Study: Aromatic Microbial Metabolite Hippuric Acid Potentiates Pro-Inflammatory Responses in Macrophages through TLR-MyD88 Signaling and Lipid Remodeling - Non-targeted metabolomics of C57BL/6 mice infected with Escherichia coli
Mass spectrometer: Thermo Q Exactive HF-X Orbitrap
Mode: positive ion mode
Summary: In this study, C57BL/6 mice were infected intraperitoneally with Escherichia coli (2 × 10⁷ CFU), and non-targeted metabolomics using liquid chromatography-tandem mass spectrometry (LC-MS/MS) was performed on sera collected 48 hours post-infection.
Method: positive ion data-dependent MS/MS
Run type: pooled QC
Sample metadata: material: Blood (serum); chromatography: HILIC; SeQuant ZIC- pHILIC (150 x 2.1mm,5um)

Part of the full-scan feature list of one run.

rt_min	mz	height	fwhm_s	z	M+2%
12.93	59.061	5.6e6	29	-	-
12.93	72.081	2.1e6	32	-	-
12.93	61.040	1.6e6	3	-	-
12.93	124.087	1.6e6	25	-	-
12.96	246.182	5.0e6	12	1	-
12.97	123.595	6.6e5	11	-	-
12.99	142.087	3.9e5	18	-	-
13.03	151.097	1.5e6	168	-	-
13.03	98.097	8.4e5	13	-	-
13.03	84.081	6.1e5	13	-	-
13.05	189.135	1.6e6	15	1	-
13.06	198.954	3.0e6	9	-	-
13.08	152.129	2.2e6	18	-	-
13.09	135.102	5.4e6	39	-	-
13.09	137.071	4.9e6	6	-	-
13.14	172.134	2.3e6	61	-	-
13.15	198.954	3.0e6	16	-	-
13.15	124.087	1.6e6	15	1	-
13.15	212.090	6.2e5	39	-	-
13.17	194.085	6.0e6	7	-	-
13.18	118.087	5.8e6	20	-	-
13.18	260.172	1.7e6	12	1	-
13.19	137.071	6.5e6	7	1	-
13.22	165.089	2.4e6	17	-	-
13.24	171.113	4.4e6	19	-	-
13.24	158.961	8.7e5	74	-	-
13.25	122.082	6.7e6	17	-	-
13.25	194.085	6.3e6	6	-	-
13.25	88.076	6.2e6	19	-	-
13.25	59.061	5.9e6	34	-	-
13.25	172.134	2.3e6	6	-	-
13.25	127.076	3.3e5	28	-	-
13.28	74.097	1.1e6	25	-	-
13.31	165.089	2.7e6	5	-	-
13.31	176.967	3.9e5	37	-	-
13.37	194.085	6.4e6	6	-	-
13.37	172.134	2.3e6	29	-	-
13.37	124.087	1.2e6	6	-	-
13.38	109.102	1.0e6	414	-	-
13.40	165.088	3.6e6	5	-	-
13.40	61.040	1.7e6	43	-	-
13.40	256.166	3.4e5	161	-	-
13.43	198.954	2.9e6	10	-	-
13.43	84.081	1.8e6	3	-	-
13.44	194.085	6.3e6	3	-	-
13.47	110.072	4.4e6	22	-	-
13.47	176.968	6.3e5	18	-	-
13.53	194.085	6.8e6	5	-	-
13.53	171.113	4.6e6	27	-	-
13.53	160.076	3.1e6	4	-	-
13.53	86.060	9.6e5	141	-	-
13.53	176.976	3.7e5	35	-	-
13.54	135.102	5.0e6	7	-	-
13.54	234.078	3.2e5	23	-	-
13.56	212.101	7.8e5	17	-	-
13.56	147.110	4.8e5	7	-	-
13.57	129.103	8.9e5	12	-	-
13.57	157.074	4.8e5	43	-	-
13.57	156.073	3.0e5	7	-	-
13.60	110.072	7.3e6	8	1	3
13.60	194.085	7.3e6	7	-	-
13.60	165.088	7.1e6	15	-	-
13.60	88.076	7.1e6	15	-	-
13.60	118.087	6.2e6	13	-	-
13.60	135.102	5.8e6	31	-	-
13.60	148.116	5.6e6	10	1	-
13.60	214.091	4.0e6	209	-	-
13.60	99.092	3.5e6	12	1	-
13.60	499.042	1.5e6	15	-	-
13.60	358.201	1.3e6	11	1	8
13.60	100.076	1.2e6	23	-	-
13.60	323.077	9.9e5	14	-	-
13.60	143.082	7.3e5	13	-	-
13.60	345.059	3.8e5	15	-	-
13.60	675.006	3.4e5	14	-	-
13.60	82.065	3.4e5	15	-	-
13.61	155.127	3.5e6	11	-	-
13.61	102.092	3.1e6	14	-	-
13.61	160.061	5.2e5	14	-	-
13.61	239.106	4.6e5	19	-	-
13.63	257.933	1.9e6	9	-	-
13.63	90.095	1.3e6	12	-	-
13.63	135.088	3.6e5	14	-	-
13.63	156.073	3.2e5	21	-	-
13.63	169.095	3.0e5	12	-	-
13.64	274.960	3.1e5	8	-	-
13.66	137.104	7.3e5	12	-	-
13.67	170.093	7.6e6	10	-	-
13.67	122.082	6.3e6	12	-	-
13.67	118.080	9.3e5	74	-	-
13.67	213.095	6.1e5	88	-	-
13.67	212.091	5.5e5	7	-	-
13.67	164.085	3.6e5	29	-	-
13.68	110.072	7.5e6	32	-	-
13.68	128.071	6.8e6	6	1	-
13.68	59.061	5.5e6	14	-	-
13.71	212.102	6.9e5	84	-	-
13.73	158.082	3.4e5	39	-	-
13.76	124.087	5.9e5	25	-	-
13.80	118.087	5.7e6	3	-	-
13.82	175.120	2.4e6	3	-	-
13.87	176.968	4.3e5	18	-	-
13.89	59.061	5.6e6	9	-	-
13.89	108.056	1.7e6	86	-	-
13.92	212.090	5.4e5	27	-	-
13.93	172.134	2.4e6	57	-	-
13.93	111.056	1.2e6	81	-	-
13.93	192.090	8.1e5	31	-	-
13.95	195.123	1.1e6	128	1	9
13.95	116.064	3.2e5	56	-	-
13.96	173.072	9.4e5	34	-	-
13.98	190.098	4.2e6	33	-	-
13.99	176.123	6.8e6	6	-	-
13.99	217.108	3.5e6	47	-	-
13.99	193.098	3.3e6	34	1	-
13.99	191.082	7.0e5	40	-	-
13.99	178.106	5.9e5	33	-	-
13.99	70.065	4.5e5	5	-	-
14.00	175.114	1.0e6	8	-	-
14.00	276.196	7.8e5	402	-	-
14.02	130.098	4.2e6	5	-	-
14.02	192.114	1.1e6	34	-	-
14.02	175.087	6.1e5	34	-	-
14.03	127.098	3.5e6	6	-	-
14.03	161.080	1.4e6	15	-	-
14.03	253.024	3.7e5	74	-	-
14.05	59.061	5.2e6	6	-	-
14.05	175.115	9.8e5	10	-	-
14.05	175.100	4.4e5	6	-	-
14.05	175.112	4.1e5	8	-	-
14.05	175.137	3.9e5	13	-	-
14.06	116.071	2.1e6	17	-	-
14.06	158.093	1.4e6	14	-	-
14.06	191.101	4.6e5	26	-	-
14.07	194.085	6.5e6	25	-	-
14.07	118.087	5.6e6	20	-	-
14.07	136.103	3.8e5	14	-	-
14.07	171.088	3.0e5	14	-	-
14.09	130.098	5.3e6	10	1	-
14.09	177.103	5.3e6	9	-	-
14.09	127.098	4.6e6	9	1	-
14.09	176.117	2.6e6	14	1	-
14.09	176.071	2.3e6	34	1	-
14.09	386.208	1.2e6	12	1	-
14.09	114.055	8.6e5	17	-	-
14.09	129.114	5.7e5	14	-	-
14.09	173.104	5.5e5	14	-	-
14.09	60.056	4.3e5	16	-	-
14.09	174.088	3.1e5	14	-	-
14.10	88.076	6.4e6	20	-	-
14.10	184.124	7.9e5	14	-	-
14.12	173.081	1.1e6	377	-	-
14.12	138.106	5.0e5	14	-	-
14.14	112.087	1.1e6	19	-	-
14.14	374.906	4.2e5	120	-	-
14.14	175.127	3.6e5	14	-	-
14.16	194.002	3.3e5	7	-	-
14.17	59.061	5.0e6	6	-	-
14.17	175.116	1.0e6	8	-	-
14.20	194.085	6.1e6	4	-	-
14.20	189.135	6.2e5	14	-	-
14.22	110.072	5.6e6	45	-	-
14.22	198.954	3.1e6	45	-	-
14.24	212.090	5.6e5	33	-	-
14.24	176.967	3.9e5	17	-	-
14.26	171.113	3.9e6	29	-	-
14.26	61.040	1.7e6	35	-	-
14.30	394.892	5.4e5	123	-	-
14.33	194.085	6.2e6	11	-	-
14.35	88.076	6.2e6	42	-	-
14.35	118.087	5.8e6	4	-	-
14.35	59.061	5.8e6	7	-	-
14.35	165.089	4.6e6	8	-	-
14.35	158.961	8.1e5	7	-	-
14.37	176.967	3.4e5	14	-	-
14.37	369.962	3.3e5	125	-	-
14.42	165.088	4.3e6	4	-	-
14.51	165.089	4.2e6	5	-	-
14.52	194.085	6.1e6	11	-	-
14.52	135.102	5.1e6	37	-	-
14.52	214.928	3.6e5	103	-	-
14.54	528.900	1.6e6	123	-	-
14.54	176.976	3.8e5	18	-	-
14.55	59.061	6.8e6	11	-	-
14.57	165.089	3.9e6	5	-	-
14.58	176.967	3.5e5	6	-	-
14.59	59.061	7.1e6	6	-	-
14.64	550.870	4.7e5	103	1	-
14.64	176.967	3.6e5	19	-	-
14.70	158.961	8.1e5	30	-	-
14.70	552.846	6.5e5	122	-	-
14.71	61.040	1.7e6	6	-	-
14.74	59.061	7.4e6	11	-	-
14.80	212.090	6.2e5	24	-	-
14.84	152.129	2.1e6	15	-	-
14.87	212.090	6.2e5	25	-	-
14.89	61.040	1.7e6	20	-	-
14.89	176.968	4.2e5	22	-	-
14.93	194.085	6.2e6	13	-	-
14.93	88.076	6.2e6	7	-	-
14.95	59.061	7.5e6	13	-	-
14.95	171.113	3.9e6	20	-	-
15.01	217.108	3.4e6	82	-	-
15.01	704.865	4.0e5	119	-	-
15.02	172.134	2.2e6	12	-	-
15.02	212.091	4.2e5	7	-	-
15.10	194.085	6.4e6	11	-	-
15.10	118.087	5.9e6	56	-	-
15.19	194.085	6.5e6	7	-	-
15.19	122.082	6.4e6	64	-	-
15.24	171.113	4.0e6	37	-	-
15.24	214.091	3.0e6	36	-	-
15.24	176.967	3.4e5	32	-	-
15.26	158.961	8.1e5	54	-	-
15.27	88.076	6.1e6	32	-	-
15.27	61.040	1.7e6	21	-	-
15.30	194.085	6.4e6	11	-	-
15.33	212.090	5.2e5	20	-	-
15.35	152.129	2.1e6	16	-	-
15.38	176.967	3.6e5	30	-	-
15.47	194.085	5.8e6	4	-	-
15.47	59.061	3.4e6	4	-	-
15.53	149.024	7.7e6	4	-	-
15.53	88.076	6.0e6	13	-	-
15.54	122.082	6.0e6	4	-	-
15.56	194.085	6.4e6	11	-	-
15.56	172.134	2.1e6	12	-	-
15.57	259.967	3.7e5	188	-	-
15.59	61.040	1.5e6	4	-	-
15.60	135.102	5.4e6	74	-	-
15.61	124.097	1.7e6	170	-	-
15.61	235.967	5.8e5	136	-	-
15.61	212.090	5.7e5	31	-	-
15.70	194.085	6.1e6	10	-	-
15.70	212.091	5.1e5	28	-	-
15.72	61.040	1.6e6	10	-	-
15.73	118.087	5.6e6	20	-	-
15.73	172.134	2.0e6	22	-	-
15.73	212.091	4.3e5	7	-	-
15.75	550.882	7.3e5	102	-	-
15.76	122.082	6.2e6	18	-	-
15.76	374.918	2.3e6	64	-	-
15.76	396.888	3.2e5	12	-	-
15.79	171.113	3.8e6	22	-	-
15.79	396.900	2.0e6	6	-	-
15.79	110.072	1.3e6	29	-	-
15.79	572.864	6.2e5	6	-	-
15.79	594.846	5.3e5	5	-	-
15.81	64.016	2.6e6	4	-	-
15.81	418.882	1.4e6	7	-	-
15.81	638.810	3.6e5	4	-	-
15.81	616.828	3.6e5	5	-	-
15.82	440.864	1.1e6	6	-	-
15.84	462.846	9.8e5	6	-	-
15.84	484.828	4.4e5	5	-	-
15.85	88.076	6.1e6	18	-	-
15.85	59.061	2.5e6	11	-	-
15.85	62.982	1.6e6	4	-	-
15.87	152.129	2.0e6	40	-	-
15.87	175.119	7.8e5	12	-	-
15.90	105.043	1.6e6	4	-	-
15.91	126.055	3.1e5	14	-	-
15.95	212.936	2.0e6	3	-	-
15.95	128.951	1.1e6	5	-	-
15.97	261.962	4.3e5	18	-	-
16.02	242.918	6.1e6	30	-	-
16.02	234.078	4.0e6	38	-	-
16.02	166.975	3.9e5	19	-	-
16.02	216.067	3.7e5	24	-	-
16.04	135.102	4.6e6	7	-	-
16.04	128.963	1.2e6	19	-	-
16.04	128.941	9.2e5	5	-	-
16.04	274.901	4.3e5	9	-	-
16.05	59.061	1.8e6	21	-	-
16.05	128.960	7.0e5	17	-	-
16.05	128.944	4.6e5	8	-	-
16.08	128.942	1.6e6	10	-	-
16.08	173.079	1.0e6	26	-	-
16.08	129.052	4.2e5	6	-	-
16.08	168.952	3.3e5	3	-	-
16.09	286.881	3.1e6	23	-	-
16.09	235.922	2.3e6	17	-	-
16.09	157.084	1.4e6	20	-	-
16.09	276.915	1.3e6	15	-	-
16.09	381.879	1.0e6	16	-	-
16.09	234.925	8.5e5	19	-	-
16.09	168.943	8.5e5	6	-	-
16.09	432.839	8.5e5	16	-	-
16.09	348.882	6.6e5	22	-	-
16.09	517.866	4.5e5	16	-	-
16.09	239.162	3.5e5	15	-	-
16.09	326.900	3.3e5	12	-	-
16.09	432.864	3.3e5	15	-	-
16.09	282.910	3.2e5	13	-	-
16.11	526.884	6.2e6	16	1	-
16.11	424.865	6.2e6	13	1	-
16.11	252.929	5.8e6	18	1	-
16.11	264.900	4.5e6	26	-	-
16.11	326.874	2.1e6	21	-	-
16.11	128.965	1.8e6	4	-	-
16.11	621.858	1.3e6	12	-	-
16.11	128.948	1.2e6	7	-	-
16.11	128.961	1.1e6	10	-	-
16.11	738.813	9.0e5	11	-	-
16.11	559.857	7.6e5	12	-	-
16.11	68.727	6.3e5	17	-	-
16.11	720.777	6.2e5	11	-	-
16.11	506.875	5.2e5	11	-	-
16.11	537.875	5.1e5	15	-	-
16.11	129.380	4.8e5	15	-	-
16.11	553.815	4.6e5	12	-	-
16.11	335.126	4.2e5	15	-	-
16.11	256.060	3.4e5	20	-	-
16.11	549.870	3.1e5	12	-	-
16.12	402.883	6.1e6	16	-	-
16.12	118.087	3.7e6	13	-	-
16.12	610.867	1.8e6	16	-	-
16.12	694.849	1.4e6	12	-	-
16.12	128.941	1.3e6	3	-	-
16.12	676.813	1.3e6	11	-	-
16.12	147.999	8.7e5	21	-	-
16.12	398.886	8.4e5	14	-	-
16.12	601.848	8.4e5	15	-	-
16.12	581.839	6.5e5	14	-	-
16.12	727.822	5.6e5	13	-	-
16.12	528.857	5.2e5	15	-	-
16.12	696.822	4.6e5	15	-	-
16.12	128.529	4.4e5	19	-	-
16.12	85.219	4.1e5	17	-	-
16.12	340.871	4.1e5	11	-	-
16.12	633.351	3.8e5	12	-	-
16.12	444.874	3.7e5	4	-	-
16.12	128.938	3.7e5	12	-	-
16.12	465.887	3.5e5	11	-	-
16.12	292.909	3.0e5	23	-	-
16.13	105.043	7.4e6	16	-	-
16.13	442.902	2.6e6	16	-	-
16.13	314.903	2.1e6	15	-	-
16.13	654.831	1.8e6	16	-	-
16.13	716.831	1.7e6	12	1	-
16.13	236.923	1.4e6	16	-	-
16.13	170.951	8.8e5	15	-	-
16.13	68.727	7.9e5	17	-	-
16.13	685.831	7.5e5	12	-	-
16.13	698.769	6.0e5	13	-	-
16.13	634.822	5.0e5	10	-	-
16.13	320.905	3.9e5	11	-	-
16.13	85.220	3.8e5	16	-	-
16.13	194.116	3.6e5	23	-	-
16.13	276.941	3.5e5	14	-	-
16.13	169.981	3.0e5	14	-	-
16.15	632.849	3.3e6	11	-	-
16.15	570.848	2.9e6	14	1	-
16.15	592.804	2.8e6	12	-	-
16.15	530.830	2.5e6	14	-	-
16.15	614.812	1.8e6	13	-	-
16.15	636.794	1.7e6	12	-	-
16.15	393.865	1.7e6	14	-	-
16.15	592.830	1.6e6	13	-	-
16.15	392.846	1.5e6	21	-	-
16.15	212.033	1.1e6	21	-	-
16.15	674.840	1.0e6	11	-	-
16.15	58.729	9.6e5	17	-	-
16.15	354.896	9.3e5	14	-	-
16.15	541.821	9.2e5	10	-	-
16.15	539.848	7.8e5	11	-	-
16.15	466.856	6.3e5	11	-	-
16.15	497.857	6.1e5	11	-	-
16.15	519.839	6.0e5	9	-	-
16.15	550.839	5.9e5	9	-	-
16.15	625.790	4.6e5	8	-	-
16.15	464.858	4.1e5	11	-	-
16.15	622.359	3.4e5	11	-	-
16.15	447.349	3.3e5	10	-	-
16.15	578.848	3.3e5	18	-	-
16.15	582.793	3.0e5	11	-	-
16.16	464.884	3.1e6	16	-	-
16.16	508.848	2.3e6	14	-	-
16.16	579.867	1.1e6	8	-	-
16.16	590.858	9.9e5	13	-	-
16.16	643.840	8.2e5	12	-	-
16.16	455.866	6.0e5	6	-	-
16.16	301.142	4.0e5	21	-	-
16.16	382.905	3.5e5	15	-	-
16.17	104.009	6.8e5	19	-	-
16.17	413.874	6.6e5	10	-	-
16.17	410.882	6.4e5	22	-	-
16.17	319.904	6.4e5	14	-	-
16.17	747.831	4.1e5	10	-	-
16.17	106.046	4.1e5	17	-	-
16.17	561.830	3.7e5	14	-	-
16.19	486.866	3.6e6	15	1	-
16.19	658.776	1.8e6	15	-	-
16.19	435.856	1.7e6	13	-	-
16.19	128.965	1.7e6	7	-	-
16.19	341.886	1.6e6	16	-	-
16.19	466.843	1.3e6	11	-	-
16.19	128.944	1.0e6	11	-	-
16.19	499.829	9.5e5	12	-	-
16.19	413.861	9.2e5	12	-	-
